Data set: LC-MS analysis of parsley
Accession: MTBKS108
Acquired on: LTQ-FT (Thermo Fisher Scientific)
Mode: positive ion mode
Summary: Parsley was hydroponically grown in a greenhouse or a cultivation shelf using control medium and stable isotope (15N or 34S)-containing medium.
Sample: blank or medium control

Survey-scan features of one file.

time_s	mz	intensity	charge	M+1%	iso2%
5852	345.283	5.6e3	-	-	-
5852	1286.179	3.6e3	-	-	-
5855	640.563	8.8e3	-	-	-
5858	328.276	1.8e4	-	-	-
5858	425.216	4.6e3	-	-	-
5860	403.234	1.4e4	1	12	-
5874	556.445	9.4e3	1	21	-
5877	552.514	3.7e3	-	-	-
5877	613.900	3.7e3	-	-	-
5885	354.320	1.2e4	1	15	-
5893	428.339	1.3e4	-	-	-
5896	512.418	7.9e3	1	22	-
5898	489.229	9.0e4	1	25	2
5898	282.280	5.0e4	-	-	-
5898	506.256	2.6e4	1	19	-
5898	666.584	4.2e3	-	-	-
5901	520.272	7.0e4	1	22	2
5901	534.288	1.6e4	1	17	-
5901	573.299	1.3e4	1	23	-
5901	535.291	3.6e3	-	-	-
5907	690.641	3.7e3	-	-	-
5907	581.599	3.3e3	-	-	-
5909	613.906	4.7e3	-	-	-
5909	581.593	4.0e3	-	-	-
5909	458.280	3.7e3	-	-	-
5909	526.209	3.5e3	-	-	-
5915	282.280	4.8e4	-	-	-
5915	328.286	1.7e4	-	-	-
5923	613.892	3.6e3	-	-	-
5923	690.627	3.4e3	-	-	-
5925	643.576	3.5e3	-	-	-
5933	354.320	1.5e4	-	-	-
5936	613.909	4.2e3	-	-	-
5936	690.648	3.8e3	-	-	-
5936	581.600	3.7e3	-	-	-
5936	552.523	3.7e3	-	-	-
5941	446.122	2.1e4	-	-	-
5941	837.663	4.0e3	-	-	-
5941	382.046	3.5e3	1	30	-
5944	429.090	1.3e4	1	27	16
5944	480.159	9.9e3	1	17	20
5944	536.276	4.8e3	1	23	-
5944	613.927	3.9e3	-	-	-
5946	445.122	9.4e4	1	24	14
5946	463.133	3.0e4	1	3	10
5946	371.103	1.1e4	1	16	11
5946	464.132	3.6e3	-	-	-
5949	297.083	1.1e4	-	-	-
5957	552.499	3.6e3	-	-	-
5957	613.883	3.4e3	-	-	-
5959	282.280	7.0e4	1	13	-
5959	310.312	4.4e3	1	20	-
5959	536.276	3.8e3	-	-	-
5962	690.639	3.4e3	-	-	-
5965	328.286	2.2e4	-	-	-
5967	350.268	8.5e3	-	-	-
5967	613.919	3.9e3	-	-	-
5967	739.536	3.5e3	1	21	-
5986	512.418	4.1e3	1	26	-
5986	552.508	3.8e3	-	-	-
5988	328.276	4.9e3	-	-	-
5988	405.323	4.0e3	-	-	-
5991	413.268	6.9e3	1	17	-
5991	279.160	6.6e3	-	-	-
5994	475.355	5.8e3	-	-	-
5994	536.276	4.6e3	-	-	-
5994	650.000	4.0e3	-	-	-
5994	359.328	3.7e3	-	-	-
5996	391.285	8.6e4	1	20	-
5996	428.339	2.1e4	1	15	-
5996	836.659	7.9e3	-	-	-
5996	613.891	4.9e3	-	-	-
5996	1033.796	4.3e3	-	-	-
5996	552.501	4.2e3	-	-	-
5996	690.624	4.0e3	-	-	-
5996	526.193	3.8e3	-	-	-
6002	282.280	6.4e4	-	-	-
6004	640.573	1.5e4	-	-	-
6004	641.576	1.2e4	-	-	-
6007	468.391	7.0e3	1	19	-
6009	690.651	5.3e3	-	-	-
6012	432.297	7.3e3	1	22	-
6016	526.208	5.1e3	-	-	-
6016	492.553	4.7e3	-	-	-
6016	329.289	4.1e3	-	-	-
6016	407.338	4.0e3	-	-	-
6016	512.275	3.6e3	-	-	-
6016	442.015	3.4e3	-	-	-
6016	502.289	3.4e3	-	-	-
6019	834.621	7.5e3	1	48	-
6019	440.269	6.2e3	-	-	-
6019	424.365	4.9e3	-	-	-
6019	408.279	3.7e3	-	-	-
6019	548.349	3.4e3	-	-	-
6021	520.584	6.4e3	1	37	-
6021	552.511	5.7e3	-	-	-
6024	328.286	3.6e4	-	-	-
6024	546.600	3.5e4	1	28	-
6026	639.559	3.8e4	-	-	-
6026	345.283	1.1e4	1	18	-
6026	518.568	5.0e3	1	34	-
6026	552.501	4.8e3	-	-	-
6026	658.514	3.8e3	-	-	-
6026	363.311	3.6e3	-	-	-
6029	1120.603	4.8e3	-	-	-
6029	581.608	4.6e3	-	-	-
6029	560.320	4.2e3	-	-	-
6031	790.593	1.5e4	1	37	-
6031	612.644	4.6e3	-	-	-
6031	548.616	4.6e3	1	37	-
6031	481.133	3.5e3	-	-	-
6034	344.317	1.0e5	1	13	-
6034	656.604	1.3e4	1	34	-
6034	249.207	4.7e3	-	-	-
6034	1124.103	4.4e3	-	-	-
6036	581.587	5.6e3	-	-	-
6038	614.486	7.4e3	1	30	-
6038	562.950	5.6e3	-	-	-
6038	657.570	4.9e3	-	-	-
6038	419.317	4.8e3	-	-	-
6038	953.869	4.3e3	-	-	-
6038	354.301	4.3e3	-	-	-
6041	746.567	1.1e4	1	25	-
6041	407.281	8.3e3	-	-	-
6041	748.639	4.4e3	-	-	-
6041	502.278	3.6e3	-	-	-
6046	480.440	3.7e3	-	-	-
6046	340.286	3.5e3	-	-	-
6048	336.327	4.3e4	1	16	-
6048	570.460	2.0e4	1	23	-
6048	419.318	5.2e3	-	-	-
6051	640.563	9.2e3	-	-	-
6051	702.541	4.6e3	1	57	-
6053	690.639	5.7e3	-	-	-
6055	650.021	4.5e3	-	-	-
6058	674.466	5.5e4	1	27	-
6058	327.273	2.4e4	1	17	-
6058	843.092	6.6e3	-	-	-
6058	964.818	6.5e3	1	32	-
6058	962.238	6.3e3	-	-	-
6058	519.210	6.3e3	-	-	-
6058	967.412	5.6e3	-	-	-
6058	614.737	5.2e3	-	-	-
6058	562.070	4.9e3	-	-	-
6058	959.672	4.8e3	-	-	-
6058	516.972	4.8e3	-	-	-
6058	1122.350	4.1e3	-	-	-
6058	1127.626	3.8e3	-	-	-
6058	702.193	3.6e3	-	-	-
6058	610.565	3.4e3	-	-	-
6060	526.434	4.1e4	1	19	-
6060	750.200	5.1e3	-	-	-
6060	561.194	4.8e3	-	-	-
6060	677.018	4.2e3	-	-	-
6060	228.197	4.2e3	-	-	-
6060	509.407	4.2e3	-	-	-
6060	747.085	4.2e3	-	-	-
6060	540.450	4.2e3	-	-	-
6060	673.218	4.0e3	-	-	-
6060	675.747	3.9e3	-	-	-
6060	401.376	3.6e3	-	-	-
6060	563.832	3.4e3	-	-	-
6060	1104.996	3.4e3	-	-	-
6063	280.264	3.9e4	1	15	-
6063	682.620	3.4e4	1	25	5
6063	352.322	9.6e3	1	19	-
6065	377.327	4.1e3	-	-	-
6065	502.284	3.5e3	-	-	-
6067	592.551	7.6e4	1	29	3
6067	613.925	4.5e3	-	-	-
6067	685.192	3.5e3	1	65	-
6067	581.614	3.4e3	-	-	-
6070	702.217	2.2e5	1	62	40
6070	667.180	6.5e4	1	40	22
6070	482.407	4.1e4	-	-	-
6070	716.233	4.0e4	1	41	22
6070	445.122	6.9e3	-	-	-
6070	380.317	6.6e3	-	-	-
6070	646.591	3.8e3	-	-	-
6072	465.381	5.0e3	1	31	-
6072	613.885	3.7e3	-	-	-
6072	518.462	3.5e3	-	-	-
6075	730.249	1.1e4	1	50	-
6075	371.103	6.9e3	-	-	-
6075	628.199	6.8e3	1	31	27
6075	613.899	6.4e3	-	-	-
6075	517.716	6.0e3	-	-	-
6075	526.202	5.3e3	-	-	-
6075	650.009	5.2e3	-	-	-
6075	690.633	4.9e3	-	-	-
6077	398.234	5.3e3	-	-	-
6077	738.578	3.5e3	-	-	-
6077	283.176	3.4e3	-	-	-
6080	450.323	6.2e3	1	31	-
6080	436.308	4.1e3	-	-	-
6080	405.265	3.6e3	-	-	-
6082	613.917	6.5e3	-	-	-
6082	552.527	5.8e3	-	-	-
6082	650.029	5.4e3	-	-	-
6082	690.654	5.3e3	-	-	-
6082	526.217	5.2e3	-	-	-
6082	706.588	4.8e3	-	-	-
6082	480.459	3.8e3	-	-	-
6082	429.343	3.7e3	-	-	-
6082	502.297	3.6e3	-	-	-
6082	1381.233	3.4e3	-	-	-
6085	954.869	4.9e3	-	-	-
6085	480.453	4.1e3	-	-	-
6087	552.517	5.3e3	-	-	-
6087	690.643	5.0e3	-	-	-
6087	526.209	4.5e3	-	-	-
6089	336.327	1.7e5	1	21	1
6089	528.247	4.5e3	1	26	-
6089	376.320	3.8e3	-	-	-
6092	336.321	3.8e3	-	-	-
6092	319.301	3.8e3	-	-	-
6094	951.849	1.6e4	1	72	33
6094	581.584	5.5e3	-	-	-
6097	428.339	2.2e4	1	16	-
6097	668.601	1.3e4	-	-	-
6097	645.587	1.0e4	-	-	-
6097	699.600	6.7e3	1	46	-
6097	690.632	5.2e3	-	-	-
6097	526.201	5.0e3	-	-	-
6097	484.403	4.9e3	-	-	-
6097	405.323	4.5e3	-	-	-
6097	402.812	4.1e3	-	-	-
6097	480.446	4.1e3	-	-	-
6097	669.619	3.9e3	-	-	-
6100	613.905	6.6e3	-	-	-
6100	581.593	5.7e3	-	-	-
6102	520.585	3.4e3	-	-	-
6105	592.551	1.0e4	1	37	-
6107	643.589	3.5e5	-	-	-
6107	762.353	1.4e4	1	35	-
6107	483.410	5.4e3	-	-	-
6107	510.439	5.3e3	-	-	-
6107	496.423	5.1e3	1	36	-
6107	790.386	4.0e3	-	-	-
6107	776.369	3.9e3	-	-	-
6107	300.291	3.8e3	-	-	-
6110	1287.183	4.7e4	-	-	-
6110	667.587	6.8e3	-	-	-
6110	667.593	6.7e3	-	-	-
6110	613.892	6.3e3	-	-	-
6110	953.866	5.6e3	-	-	-
6110	552.506	5.2e3	-	-	-
6110	650.003	4.9e3	-	-	-
6110	480.441	3.8e3	-	-	-
6112	354.302	3.9e3	-	-	-
6115	466.413	7.3e3	1	15	-
6115	694.639	6.3e3	1	36	-
6115	402.812	4.3e3	2	57	-
6115	663.068	3.4e3	-	-	-
6117	438.381	2.2e4	1	19	-
6117	1288.187	1.6e4	-	-	-
6117	421.354	6.4e3	1	28	-
6117	452.397	6.1e3	1	22	-
6117	443.337	5.1e3	-	-	-
6117	198.186	4.3e3	-	-	-
6117	778.557	3.8e3	-	-	-
6120	552.535	5.2e3	-	-	-
6120	526.219	4.9e3	-	-	-
6122	645.597	2.5e4	-	-	-
6125	613.912	6.3e3	-	-	-
6125	552.524	5.8e3	-	-	-
6125	581.602	5.7e3	-	-	-
6125	526.212	5.2e3	-	-	-
6125	650.022	4.8e3	-	-	-
6125	480.457	4.1e3	-	-	-
6125	502.298	3.7e3	-	-	-
6127	666.605	5.9e5	1	52	-
6127	937.868	1.3e5	1	72	-
6127	643.569	9.4e3	1	45	-
6127	669.607	9.2e3	-	-	-
6127	1289.192	7.2e3	-	-	-
6127	655.571	6.7e3	-	-	-
6127	267.269	5.4e3	-	-	-
6127	422.386	4.6e3	-	-	-
6127	671.623	4.5e3	-	-	-
6127	377.328	4.0e3	-	-	-
6127	394.354	3.9e3	-	-	-
6130	450.324	4.5e3	-	-	-
6130	581.612	4.2e3	-	-	-
6130	526.224	3.7e3	-	-	-
6135	644.593	1.9e5	-	-	-
6135	1250.158	8.6e4	1	101	40
6135	668.611	7.2e4	-	-	-
6135	1286.181	4.6e4	-	-	-
6138	670.584	1.6e4	1	31	-
6143	653.574	2.7e5	1	53	5
6143	542.264	4.3e3	1	27	-
6145	613.897	5.9e3	-	-	-
6145	552.510	5.0e3	-	-	-
6145	690.630	4.8e3	-	-	-
6145	581.587	4.8e3	-	-	-
6145	526.199	4.4e3	-	-	-
6145	650.008	4.1e3	-	-	-
6145	556.280	3.4e3	1	37	-
6150	666.585	6.3e3	-	-	-
6150	653.554	4.7e3	-	-	-
6153	664.611	2.0e4	1	26	-
6155	352.322	7.0e4	-	-	-
6155	519.141	4.7e4	1	24	10
6155	555.179	2.2e4	1	45	6
6155	371.103	1.8e4	1	14	10
6155	397.381	1.1e4	1	21	-
6155	383.365	1.1e4	1	14	-
6155	374.305	8.7e3	1	17	-
6155	537.153	4.5e3	-	-	-
6155	335.296	3.7e3	-	-	-
6158	554.179	7.2e4	1	3	14
6158	568.195	1.9e4	1	26	13
6158	552.506	5.1e3	-	-	-
6158	649.999	4.5e3	-	-	-
6158	582.211	3.9e3	-	-	-
6158	575.109	3.8e3	-	-	-
6163	613.877	3.7e3	-	-	-
6166	604.410	4.3e3	-	-	-
6166	690.616	3.6e3	-	-	-
6166	552.497	3.6e3	-	-	-
6168	613.888	4.2e3	-	-	-
6168	848.637	3.6e3	-	-	-
6168	581.576	3.4e3	-	-	-
6180	804.612	5.7e3	1	48	13
6188	760.586	5.9e3	1	39	-
6191	540.451	6.9e3	1	21	-
6197	496.424	1.2e4	1	14	-
6205	356.318	7.2e3	1	13	-
6205	457.352	6.3e3	1	18	-
6208	452.397	1.3e4	1	15	-
6208	466.413	7.7e3	1	16	-
6210	413.326	4.2e3	-	-	-
6213	408.370	7.5e3	1	17	-
6213	310.312	4.8e3	-	-	-
6213	613.904	4.2e3	-	-	-
6213	552.515	3.6e3	-	-	-
6213	581.596	3.5e3	-	-	-
6216	436.402	3.8e3	1	22	-
6219	776.238	1.4e4	1	53	35
6219	790.255	1.1e4	1	49	38
6219	422.386	8.5e3	1	18	-
6224	628.200	3.4e3	-	-	-
6228	564.885	5.4e3	-	-	-
6236	382.334	4.3e3	-	-	-
6242	788.616	3.6e3	1	44	-
6259	256.264	2.6e4	1	11	-
6259	568.552	1.9e4	1	15	-
6267	613.908	3.4e3	-	-	-
6273	378.360	4.0e3	1	20	-
6279	282.280	2.2e4	-	-	-
6279	271.189	5.8e3	-	-	-
6284	354.338	7.3e3	1	16	-
6290	282.280	7.4e4	1	14	1
6290	594.567	3.5e4	1	31	4
6307	471.247	9.0e3	-	-	-
6310	508.827	1.3e4	-	-	-
6310	522.843	8.6e3	-	-	-
6310	317.899	6.5e3	-	-	-
6310	534.752	4.5e3	-	-	-
6313	536.858	5.8e3	-	-	-
6316	195.088	4.4e3	1	13	-
6316	481.816	3.7e3	-	-	-
6318	495.832	4.8e3	-	-	-
6321	519.227	4.6e3	1	33	-
6321	509.847	4.0e3	-	-	-
6327	412.284	5.8e3	1	28	-
6327	569.209	4.1e3	1	31	-
